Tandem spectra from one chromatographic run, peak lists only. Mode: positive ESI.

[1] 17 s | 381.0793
│ M/Z │ rel. int. │
│ 381.0817 │ 100 │
│ 203.0531 │ 68 │
│ 219.0239 │ 5 │

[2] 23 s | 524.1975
│ M/Z │ rel. int. │
│ 182.0806 │ 100 │
│ 165.0540 │ 93 │
│ 136.0752 │ 78 │
│ 183.0855 │ 15 │
│ 123.0447 │ 14 │
│ 137.0787 │ 11 │
│ 147.0431 │ 8 │
│ 166.0584 │ 8 │
│ 119.0492 │ 6 │
│ 127.0388 │ 5 │
│ 145.0492 │ 4 │
│ 365.0972 │ 4 │
│ 347.0934 │ 3 │
│ 245.0518 │ 3 │

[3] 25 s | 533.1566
│ M/Z │ rel. int. │
│ 281.0691 │ 100 │
│ 200.0444 │ 77 │
│ 191.0390 │ 50 │
│ 209.0486 │ 37 │
│ 272.0640 │ 27 │
│ 276.9992 │ 27 │
│ 362.0986 │ 21 │
│ 182.0333 │ 18 │
│ 261.0275 │ 18 │
│ 399.0799 │ 18 │
│ 279.0356 │ 16 │
│ 441.0900 │ 15 │
│ 282.0762 │ 12 │
│ 145.0484 │ 11 │
│ 189.1208 │ 9 │
│ 127.0409 │ 8 │
│ 155.0296 │ 8 │
│ 218.0507 │ 7 │

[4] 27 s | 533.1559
│ M/Z │ rel. int. │
│ 200.0441 │ 100 │
│ 281.0704 │ 88 │
│ 191.0396 │ 62 │
│ 276.9985 │ 38 │
│ 272.0656 │ 37 │
│ 209.0494 │ 29 │
│ 362.0959 │ 29 │
│ 399.0791 │ 18 │
│ 219.0188 │ 15 │
│ 261.0258 │ 14 │
│ 279.0373 │ 14 │
│ 127.0374 │ 14 │
│ 182.0356 │ 13 │
│ 441.0894 │ 11 │
│ 85.0292 │ 9 │
│ 291.0396 │ 8 │
│ 189.1244 │ 8 │
│ 351.0584 │ 7 │

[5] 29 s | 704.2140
│ M/Z │ rel. int. │
│ 365.1046 │ 100 │
│ 362.0978 │ 12 │
│ 281.0688 │ 11 │
│ 145.0497 │ 10 │
│ 163.0603 │ 8 │
│ 366.1108 │ 8 │
│ 203.0532 │ 6 │
│ 185.0421 │ 5 │
│ 127.0388 │ 4 │
│ 272.0667 │ 4 │
│ 325.1125 │ 2 │
│ 367.1088 │ 2 │

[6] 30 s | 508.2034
│ M/Z │ rel. int. │
│ 166.0859 │ 100 │
│ 120.0808 │ 95 │
│ 167.0898 │ 13 │
│ 121.0833 │ 8 │
│ 149.0591 │ 6 │
│ 131.0488 │ 3 │
│ 127.0368 │ 2 │

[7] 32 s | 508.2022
│ M/Z │ rel. int. │
│ 166.0862 │ 100 │
│ 120.0807 │ 93 │
│ 167.0891 │ 11 │
│ 121.0838 │ 6 │
│ 149.0586 │ 4 │
│ 103.0544 │ 3 │
│ 131.0461 │ 3 │

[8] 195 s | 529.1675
│ M/Z │ rel. int. │
│ 529.1698 │ 100 │
│ 367.1174 │ 5 │

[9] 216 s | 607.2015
│ M/Z │ rel. int. │
│ 131.0493 │ 100 │
│ 163.0760 │ 36 │
│ 161.0607 │ 33 │
│ 137.0590 │ 11 │
│ 103.0544 │ 10 │
│ 295.1493 │ 9 │
│ 132.0500 │ 8 │
│ 293.1719 │ 7 │
│ 297.1127 │ 6 │
│ 164.0774 │ 6 │
│ 337.1058 │ 5 │
│ 315.1447 │ 4 │
│ 133.0611 │ 4 │
│ 162.0625 │ 4 │
│ 191.0716 │ 3 │

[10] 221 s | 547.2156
│ M/Z │ rel. int. │
│ 547.2146 │ 100 │
│ 545.1939 │ 19 │
│ 385.1615 │ 7 │
│ 137.0537 │ 3 │
│ 437.1465 │ 3 │

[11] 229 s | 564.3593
│ M/Z │ rel. int. │
│ 133.0855 │ 100 │
│ 89.0606 │ 75 │
│ 177.1119 │ 47 │
│ 134.0905 │ 25 │
│ 547.3351 │ 25 │
│ 548.3409 │ 12 │
│ 564.3655 │ 10 │
│ 178.1170 │ 10 │

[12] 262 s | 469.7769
│ M/Z │ rel. int. │
│ 335.0938 │ 100 │
│ 336.0974 │ 11 │
│ 385.0508 │ 11 │
│ 133.0853 │ 10 │
│ 102.0702 │ 5 │

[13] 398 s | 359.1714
│ M/Z │ rel. int. │
│ 156.0357 │ 100 │
│ 149.0118 │ 34 │
│ 131.0016 │ 28 │
│ 311.0615 │ 25 │
│ 167.0214 │ 22 │
│ 237.0603 │ 16 │
│ 147.0309 │ 16 │
│ 177.0063 │ 15 │
│ 337.2069 │ 15 │
│ 228.0539 │ 15 │
│ 359.1750 │ 15 │
│ 278.1448 │ 12 │
│ 293.0554 │ 12 │
│ 158.9960 │ 10 │
│ 191.0207 │ 8 │
│ 209.0334 │ 8 │
│ 98.9747 │ 8 │
│ 191.0379 │ 7 │

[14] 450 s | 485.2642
│ M/Z │ rel. int. │
│ 148.9964 │ 100 │
│ 337.2726 │ 94 │
│ 485.2661 │ 55 │
│ 338.2744 │ 22 │
│ 167.0062 │ 10 │
│ 377.2699 │ 8 │
│ 337.2035 │ 6 │
│ 223.0363 │ 6 │
│ 339.2782 │ 6 │
│ 109.0994 │ 5 │
│ 119.0878 │ 5 │
│ 359.2531 │ 5 │
│ 95.0865 │ 5 │
│ 263.2368 │ 4 │
│ 218.9946 │ 3 │

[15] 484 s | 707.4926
│ M/Z │ rel. int. │
│ 707.4927 │ 100 │
│ 365.1001 │ 2 │
│ 133.0850 │ 2 │

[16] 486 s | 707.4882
│ M/Z │ rel. int. │
│ 707.4912 │ 100 │
│ 133.0858 │ 8 │
│ 247.2046 │ 6 │
│ 291.2326 │ 5 │
│ 165.0907 │ 4 │

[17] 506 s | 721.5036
│ M/Z │ rel. int. │
│ 721.5089 │ 100 │
│ 721.3812 │ 7 │

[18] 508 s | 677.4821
│ M/Z │ rel. int. │
│ 677.4824 │ 100 │
│ 337.1081 │ 6 │
│ 184.0770 │ 6 │
│ 577.5179 │ 5 │

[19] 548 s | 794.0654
│ M/Z │ rel. int. │
│ 184.0728 │ 100 │
│ 146.9813 │ 18 │
│ 782.5685 │ 13 │
│ 621.4859 │ 12 │
│ 745.4785 │ 12 │
│ 502.3353 │ 9 │
│ 783.5757 │ 8 │
│ 746.4805 │ 7 │
│ 599.5034 │ 6 │
│ 185.0762 │ 6 │
│ 622.4964 │ 4 │
│ 600.5055 │ 3 │
│ 125.0000 │ 3 │
│ 184.0278 │ 3 │

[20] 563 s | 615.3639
│ M/Z │ rel. int. │
│ 489.3519 │ 100 │
│ 615.3672 │ 81 │
│ 148.9972 │ 31 │
│ 490.3585 │ 18 │
│ 612.4233 │ 12 │
│ 507.3640 │ 10 │
│ 467.3770 │ 10 │
│ 415.2267 │ 8 │
│ 491.3594 │ 8 │
│ 613.4796 │ 7 │
│ 461.2659 │ 7 │
│ 443.2485 │ 5 │
│ 359.1209 │ 5 │

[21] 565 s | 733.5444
│ M/Z │ rel. int. │
│ 733.5451 │ 100 │
│ 184.0727 │ 20 │
│ 575.5076 │ 11 │
│ 164.0083 │ 10 │
│ 597.4824 │ 6 │
│ 695.4662 │ 4 │
│ 120.9658 │ 3 │
│ 604.5461 │ 3 │
│ 439.2250 │ 2 │

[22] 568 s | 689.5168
│ M/Z │ rel. int. │
│ 689.5187 │ 100 │
│ 563.4306 │ 4 │

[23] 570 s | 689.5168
│ M/Z │ rel. int. │
│ 689.5184 │ 100 │
│ 687.4572 │ 4 │
│ 563.4328 │ 3 │
│ 686.4469 │ 2 │

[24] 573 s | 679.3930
│ M/Z │ rel. int. │
│ 553.3834 │ 100 │
│ 679.3949 │ 54 │
│ 554.3876 │ 48 │
│ 148.9962 │ 26 │
│ 555.3964 │ 10 │
│ 571.3988 │ 9 │
│ 677.4111 │ 8 │
│ 531.4089 │ 6 │
│ 505.3867 │ 5 │
│ 467.2480 │ 5 │
│ 557.3869 │ 5 │
│ 572.4040 │ 5 │
│ 175.1331 │ 4 │

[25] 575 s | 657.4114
│ M/Z │ rel. int. │
│ 531.4057 │ 100 │
│ 532.4072 │ 40 │
│ 337.2747 │ 12 │
│ 533.4124 │ 8 │
│ 149.1303 │ 8 │
│ 183.0425 │ 8 │
│ 263.2354 │ 8 │
│ 123.1133 │ 7 │
│ 195.1339 │ 6 │
│ 269.1737 │ 5 │
│ 95.0832 │ 5 │
│ 532.3430 │ 4 │
│ 79.0571 │ 4 │
│ 533.3625 │ 4 │
│ 135.1087 │ 4 │

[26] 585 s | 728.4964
│ M/Z │ rel. int. │
│ 728.4949 │ 100 │
│ 575.5048 │ 9 │
│ 629.4789 │ 7 │
│ 603.5355 │ 6 │
│ 552.4924 │ 6 │
│ 576.5037 │ 6 │
│ 184.0756 │ 5 │
│ 605.5561 │ 4 │
│ 599.4932 │ 4 │
│ 535.4901 │ 3 │
│ 601.5286 │ 3 │
│ 604.5402 │ 3 │
│ 602.5151 │ 3 │
│ 280.2622 │ 3 │
│ 262.2497 │ 3 │
│ 570.5021 │ 3 │
│ 148.9940 │ 3 │
│ 725.4787 │ 3 │

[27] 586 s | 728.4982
│ M/Z │ rel. int. │
│ 728.4979 │ 100 │
│ 337.1064 │ 36 │
│ 575.5026 │ 19 │
│ 184.0714 │ 13 │
│ 603.5367 │ 10 │
│ 576.5067 │ 9 │
│ 338.1116 │ 8 │
│ 601.5121 │ 6 │
│ 552.4975 │ 6 │
│ 629.4614 │ 6 │
│ 148.9962 │ 6 │
│ 605.5529 │ 5 │
│ 602.5208 │ 4 │
│ 604.5414 │ 4 │

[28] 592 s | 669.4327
│ M/Z │ rel. int. │
│ 669.4296 │ 100 │
│ 667.4030 │ 21 │
│ 575.5031 │ 9 │
│ 622.0283 │ 6 │
│ 646.4193 │ 5 │

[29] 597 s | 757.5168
│ M/Z │ rel. int. │
│ 757.5164 │ 100 │
│ 184.0725 │ 80 │
│ 755.4515 │ 12 │
│ 185.0764 │ 5 │
│ 447.3082 │ 5 │
│ 457.2324 │ 4 │
│ 631.5610 │ 4 │
│ 335.2548 │ 4 │
│ 337.2746 │ 4 │
│ 120.9644 │ 3 │
│ 563.3816 │ 3 │
│ 713.3886 │ 3 │
│ 143.0869 │ 3 │

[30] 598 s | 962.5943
│ M/Z │ rel. int. │
│ 962.5906 │ 100 │
│ 683.3627 │ 8 │
│ 681.3417 │ 5 │
│ 682.3502 │ 4 │
│ 684.3593 │ 3 │

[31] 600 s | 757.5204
│ M/Z │ rel. int. │
│ 184.0735 │ 100 │
│ 757.5158 │ 83 │
│ 755.4590 │ 12 │
│ 457.2304 │ 7 │
│ 337.2753 │ 5 │
│ 713.3846 │ 4 │
│ 315.2930 │ 3 │
│ 575.4988 │ 3 │
│ 754.5419 │ 3 │
│ 185.0787 │ 3 │

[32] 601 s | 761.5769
│ M/Z │ rel. int. │
│ 761.5767 │ 100 │
│ 184.0752 │ 38 │
│ 457.2339 │ 23 │
│ 758.0200 │ 21 │
│ 758.5251 │ 17 │
│ 426.2427 │ 6 │
│ 458.2426 │ 6 │
│ 759.0206 │ 5 │
│ 757.5079 │ 4 │
│ 575.5070 │ 4 │
│ 759.5450 │ 3 │
│ 109.1029 │ 3 │
│ 195.0022 │ 3 │

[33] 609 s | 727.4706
│ M/Z │ rel. int. │
│ 727.4692 │ 100 │
│ 589.5178 │ 62 │
│ 590.5254 │ 24 │
│ 603.5355 │ 10 │
│ 629.4752 │ 10 │
│ 627.4665 │ 6 │
│ 575.5024 │ 6 │
│ 604.5362 │ 6 │
│ 599.5044 │ 6 │
│ 306.2800 │ 5 │
│ 704.4625 │ 4 │
│ 135.1168 │ 4 │
│ 184.0744 │ 4 │
│ 704.9779 │ 4 │
│ 591.5349 │ 4 │
│ 725.5116 │ 3 │
│ 725.4236 │ 3 │
│ 605.5578 │ 3 │

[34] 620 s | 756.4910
│ M/Z │ rel. int. │
│ 756.4922 │ 100 │
│ 184.0712 │ 28 │
│ 615.5343 │ 8 │
│ 575.5076 │ 6 │
│ 306.2801 │ 5 │
│ 491.3759 │ 4 │
│ 754.5323 │ 4 │
│ 616.5442 │ 3 │
│ 337.2763 │ 3 │
│ 592.4929 │ 3 │
│ 734.4911 │ 3 │
│ 733.4834 │ 3 │
│ 365.1082 │ 2 │
│ 631.4925 │ 2 │
│ 590.5272 │ 2 │
│ 753.4800 │ 2 │

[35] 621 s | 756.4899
│ M/Z │ rel. int. │
│ 756.4901 │ 100 │
│ 184.0728 │ 40 │
│ 592.4935 │ 16 │
│ 754.5365 │ 8 │
│ 575.5018 │ 8 │
│ 593.4983 │ 7 │
│ 631.5665 │ 7 │
│ 753.5370 │ 7 │
│ 615.5300 │ 6 │
│ 616.5327 │ 6 │
│ 599.5016 │ 5 │
│ 337.2686 │ 5 │
│ 733.4873 │ 5 │
│ 585.4886 │ 4 │
│ 185.0773 │ 4 │
│ 491.3741 │ 4 │
│ 313.2713 │ 4 │
│ 87.0431 │ 4 │

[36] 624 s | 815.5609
│ M/Z │ rel. int. │
│ 815.5599 │ 100 │
│ 184.0744 │ 14 │
│ 575.4948 │ 4 │
│ 505.3355 │ 4 │
│ 365.1078 │ 4 │
│ 563.3707 │ 3 │
│ 629.5472 │ 3 │
│ 632.5623 │ 3 │
│ 727.9721 │ 3 │
│ 215.1580 │ 3 │

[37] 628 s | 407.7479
│ M/Z │ rel. int. │
│ 163.0156 │ 100 │
│ 184.0721 │ 81 │
│ 125.0016 │ 58 │
│ 174.9910 │ 44 │
│ 189.0061 │ 42 │
│ 165.0209 │ 39 │
│ 198.9970 │ 39 │
│ 405.1675 │ 35 │
│ 183.0309 │ 33 │
│ 214.2504 │ 31 │
│ 130.9991 │ 30 │
│ 185.0112 │ 30 │
│ 191.0051 │ 30 │
│ 186.2108 │ 28 │

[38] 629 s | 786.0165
│ M/Z │ rel. int. │
│ 184.0731 │ 100 │
│ 786.0137 │ 43 │
│ 782.5626 │ 11 │
│ 185.0767 │ 9 │
│ 783.5709 │ 9 │
│ 502.3326 │ 6 │
│ 478.3298 │ 4 │
│ 723.4869 │ 3 │
│ 124.9990 │ 3 │
│ 146.9811 │ 3 │
│ 599.4931 │ 2 │

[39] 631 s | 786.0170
│ M/Z │ rel. int. │
│ 184.0730 │ 100 │
│ 786.0155 │ 28 │
│ 782.5692 │ 8 │
│ 783.5690 │ 8 │
│ 185.0767 │ 7 │
│ 502.3275 │ 5 │
│ 478.3303 │ 4 │
│ 723.4832 │ 3 │
│ 146.9837 │ 2 │
│ 599.4877 │ 2 │

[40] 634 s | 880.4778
│ M/Z │ rel. int. │
│ 305.9813 │ 100 │
│ 880.4759 │ 50 │
│ 306.9803 │ 16 │
│ 303.9870 │ 7 │
│ 307.9833 │ 5 │
│ 575.5043 │ 4 │
│ 878.4794 │ 4 │
│ 877.6607 │ 3 │
│ 877.6306 │ 3 │
│ 184.0741 │ 3 │
│ 502.3243 │ 2 │
│ 878.6572 │ 2 │

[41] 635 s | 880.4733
│ M/Z │ rel. int. │
│ 305.9802 │ 100 │
│ 880.4785 │ 49 │
│ 306.9829 │ 15 │
│ 303.9847 │ 5 │
│ 877.6594 │ 5 │
│ 307.9821 │ 5 │
│ 878.4913 │ 4 │
│ 575.5016 │ 4 │
│ 184.0734 │ 3 │
│ 878.6537 │ 2 │

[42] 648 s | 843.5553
│ M/Z │ rel. int. │
│ 843.5548 │ 100 │
│ 591.3668 │ 4 │
│ 533.3348 │ 3 │
│ 475.2904 │ 3 │
│ 841.0764 │ 2 │
│ 417.2444 │ 2 │
│ 780.5431 │ 2 │
│ 765.4956 │ 2 │
│ 649.4177 │ 2 │
│ 99.0801 │ 2 │
│ 184.0737 │ 2 │
│ 341.1911 │ 2 │
│ 823.5422 │ 1 │
│ 821.0475 │ 1 │
│ 841.5424 │ 1 │
│ 781.5488 │ 1 │
│ 337.2697 │ 1 │
│ 476.2939 │ 1 │

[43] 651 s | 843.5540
│ M/Z │ rel. int. │
│ 843.5518 │ 100 │
│ 337.2725 │ 9 │
│ 533.3336 │ 7 │
│ 184.0734 │ 6 │
│ 475.2860 │ 5 │
│ 87.0457 │ 4 │
│ 649.4099 │ 4 │
│ 157.1223 │ 3 │
│ 591.3762 │ 3 │
│ 338.2756 │ 3 │
│ 780.5479 │ 3 │
│ 821.0801 │ 2 │
│ 417.2404 │ 2 │
│ 781.5618 │ 2 │
│ 820.5499 │ 2 │
│ 597.4853 │ 2 │
│ 765.4868 │ 2 │
│ 821.5663 │ 2 │

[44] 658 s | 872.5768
│ M/Z │ rel. int. │
│ 872.5747 │ 100 │
│ 475.2892 │ 3 │
│ 87.0451 │ 3 │
│ 533.3336 │ 3 │
│ 417.2423 │ 3 │
│ 649.4132 │ 2 │
│ 707.4529 │ 2 │
│ 591.3682 │ 2 │
│ 870.1063 │ 2 │
│ 870.5950 │ 2 │
│ 200.1219 │ 2 │
│ 283.9959 │ 2 │
│ 765.4986 │ 2 │
│ 157.1210 │ 1 │
│ 575.5200 │ 1 │
│ 824.5435 │ 1 │
│ 99.0801 │ 1 │
│ 766.5049 │ 1 │

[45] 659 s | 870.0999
│ M/Z │ rel. int. │
│ 533.3300 │ 100 │
│ 707.4526 │ 59 │
│ 591.3710 │ 55 │
│ 475.2816 │ 52 │
│ 870.0953 │ 51 │
│ 200.1224 │ 48 │
│ 117.0910 │ 43 │
│ 649.4137 │ 41 │
│ 87.0449 │ 38 │
│ 359.2072 │ 37 │
│ 765.5042 │ 30 │
│ 184.0711 │ 29 │
│ 175.1319 │ 27 │
│ 823.5298 │ 27 │
│ 157.1194 │ 26 │
│ 766.4867 │ 25 │
│ 592.3684 │ 24 │
│ 399.2408 │ 23 │

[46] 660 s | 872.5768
│ M/Z │ rel. int. │
│ 872.5760 │ 100 │
│ 649.4125 │ 6 │
│ 533.3301 │ 4 │
│ 765.4955 │ 4 │
│ 87.0456 │ 3 │
│ 850.0688 │ 3 │
│ 707.4556 │ 3 │
│ 476.2896 │ 3 │
│ 870.0980 │ 3 │
│ 417.2486 │ 2 │
│ 823.5381 │ 2 │
│ 870.5978 │ 2 │
│ 268.0003 │ 2 │
│ 591.3818 │ 2 │
│ 475.2884 │ 2 │
│ 157.1215 │ 2 │
│ 766.5151 │ 2 │
│ 283.9999 │ 2 │

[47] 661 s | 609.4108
│ M/Z │ rel. int. │
│ 609.4095 │ 100 │
│ 607.3972 │ 6 │
│ 607.5250 │ 4 │

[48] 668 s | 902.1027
│ M/Z │ rel. int. │
│ 902.0999 │ 100 │
│ 533.3322 │ 4 │
│ 591.3711 │ 4 │
│ 649.4125 │ 4 │
│ 707.4580 │ 4 │
│ 899.1061 │ 3 │
│ 417.2467 │ 3 │
│ 900.1223 │ 3 │
│ 475.2875 │ 3 │
│ 200.1225 │ 3 │
│ 87.0435 │ 3 │
│ 899.6194 │ 2 │
│ 823.5402 │ 2 │
│ 765.4987 │ 2 │
│ 766.5076 │ 2 │
│ 881.5861 │ 2 │
│ 708.4617 │ 2 │
│ 229.1392 │ 2 │

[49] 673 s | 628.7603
│ M/Z │ rel. int. │
│ 628.7598 │ 100 │
│ 625.3802 │ 8 │
│ 525.3501 │ 6 │
│ 447.3012 │ 6 │
│ 585.5356 │ 5 │

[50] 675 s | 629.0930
│ M/Z │ rel. int. │
│ 629.0953 │ 100 │
│ 563.3753 │ 4 │
│ 409.2511 │ 4 │
│ 389.2473 │ 4 │
│ 409.7806 │ 3 │

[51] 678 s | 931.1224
│ M/Z │ rel. int. │
│ 931.1206 │ 100 │
│ 928.6431 │ 6 │
│ 649.4113 │ 5 │
│ 475.2897 │ 4 │
│ 99.0799 │ 4 │
│ 533.3293 │ 4 │
│ 707.4521 │ 3 │
│ 200.1210 │ 3 │
│ 928.1110 │ 3 │
│ 591.3731 │ 3 │
│ 87.0436 │ 3 │
│ 417.2398 │ 3 │
│ 765.4982 │ 3 │
│ 184.0753 │ 3 │
│ 929.1392 │ 2 │
│ 650.4144 │ 2 │
│ 823.5371 │ 2 │
│ 229.1441 │ 2 │

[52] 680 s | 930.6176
│ M/Z │ rel. int. │
│ 930.6172 │ 100 │
│ 184.0729 │ 8 │
│ 591.3680 │ 5 │
│ 649.4097 │ 4 │
│ 707.4569 │ 4 │
│ 533.3289 │ 4 │
│ 928.1465 │ 4 │
│ 417.2444 │ 3 │
│ 928.6413 │ 3 │
│ 823.5408 │ 3 │
│ 87.0458 │ 3 │
│ 765.4992 │ 3 │
│ 200.1194 │ 3 │
│ 475.2710 │ 2 │
│ 881.5906 │ 2 │
│ 882.5789 │ 2 │
│ 908.1123 │ 2 │
│ 592.3640 │ 2 │

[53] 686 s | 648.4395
│ M/Z │ rel. int. │
│ 648.4413 │ 100 │
│ 337.1044 │ 25 │
│ 371.2375 │ 6 │
│ 337.0663 │ 4 │
│ 409.7619 │ 4 │
│ 447.3030 │ 4 │

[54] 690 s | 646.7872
│ M/Z │ rel. int. │
│ 337.1042 │ 100 │
│ 447.3028 │ 84 │
│ 632.7581 │ 84 │
│ 632.0811 │ 67 │
│ 533.3378 │ 59 │
│ 409.2637 │ 55 │
│ 438.2910 │ 46 │

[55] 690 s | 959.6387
│ M/Z │ rel. int. │
│ 959.6418 │ 100 │
│ 957.1626 │ 5 │
│ 417.2433 │ 4 │
│ 200.1214 │ 4 │
│ 591.3678 │ 3 │
│ 649.4156 │ 3 │
│ 957.6728 │ 3 │
│ 157.1246 │ 3 │
│ 765.4973 │ 3 │
│ 475.2882 │ 2 │
│ 823.5470 │ 2 │
│ 87.0431 │ 2 │
│ 881.5717 │ 2 │
│ 707.4520 │ 2 │
│ 621.4079 │ 2 │
│ 403.9380 │ 2 │

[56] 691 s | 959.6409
│ M/Z │ rel. int. │
│ 959.6408 │ 100 │
│ 957.1678 │ 4 │
│ 707.4608 │ 4 │
│ 765.4946 │ 3 │
│ 649.4151 │ 3 │
│ 417.2486 │ 3 │
│ 957.6639 │ 3 │
│ 591.3729 │ 3 │
│ 823.5455 │ 3 │
│ 157.1212 │ 2 │
│ 475.2799 │ 2 │
│ 533.3232 │ 2 │
│ 447.2969 │ 2 │
│ 650.4115 │ 2 │
│ 881.5876 │ 2 │
│ 99.0782 │ 2 │
│ 200.1179 │ 2 │
│ 592.3839 │ 2 │

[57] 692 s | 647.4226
│ M/Z │ rel. int. │
│ 647.4217 │ 100 │
│ 337.1055 │ 12 │
│ 447.2901 │ 7 │
│ 632.0881 │ 7 │
│ 409.2621 │ 5 │
│ 389.2532 │ 5 │
│ 475.2815 │ 5 │
│ 645.5444 │ 4 │
│ 117.0916 │ 4 │
│ 496.3233 │ 4 │
│ 452.2814 │ 4 │
│ 632.7396 │ 4 │
│ 215.1475 │ 3 │
│ 621.4144 │ 3 │

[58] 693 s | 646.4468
│ M/Z │ rel. int. │
│ 632.0814 │ 100 │
│ 632.4111 │ 86 │
│ 365.1027 │ 85 │
│ 337.1019 │ 81 │
│ 632.7513 │ 81 │
│ 423.2626 │ 78 │
│ 505.3410 │ 78 │
│ 452.2826 │ 70 │
│ 409.2636 │ 69 │
│ 475.2844 │ 69 │
│ 563.3698 │ 67 │

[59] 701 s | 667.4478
│ M/Z │ rel. int. │
│ 667.4413 │ 100 │
│ 651.4323 │ 7 │
│ 651.7706 │ 6 │
│ 394.2457 │ 5 │
│ 591.3707 │ 4 │

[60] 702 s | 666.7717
│ M/Z │ rel. int. │
│ 666.7704 │ 100 │
│ 651.7712 │ 12 │
│ 651.4338 │ 5 │
│ 452.2896 │ 5 │
│ 417.2477 │ 4 │
│ 481.2982 │ 4 │
│ 475.2964 │ 4 │

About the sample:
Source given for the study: food metagenome
Mass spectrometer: maXis
Preparation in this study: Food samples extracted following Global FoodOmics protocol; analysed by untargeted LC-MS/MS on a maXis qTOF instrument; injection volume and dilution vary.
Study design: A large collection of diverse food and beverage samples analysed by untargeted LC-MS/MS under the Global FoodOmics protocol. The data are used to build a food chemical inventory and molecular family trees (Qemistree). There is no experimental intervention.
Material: carrot, raw
Method: dilution 1x
Study: GFOP - subsets - Qemistree
MassIVE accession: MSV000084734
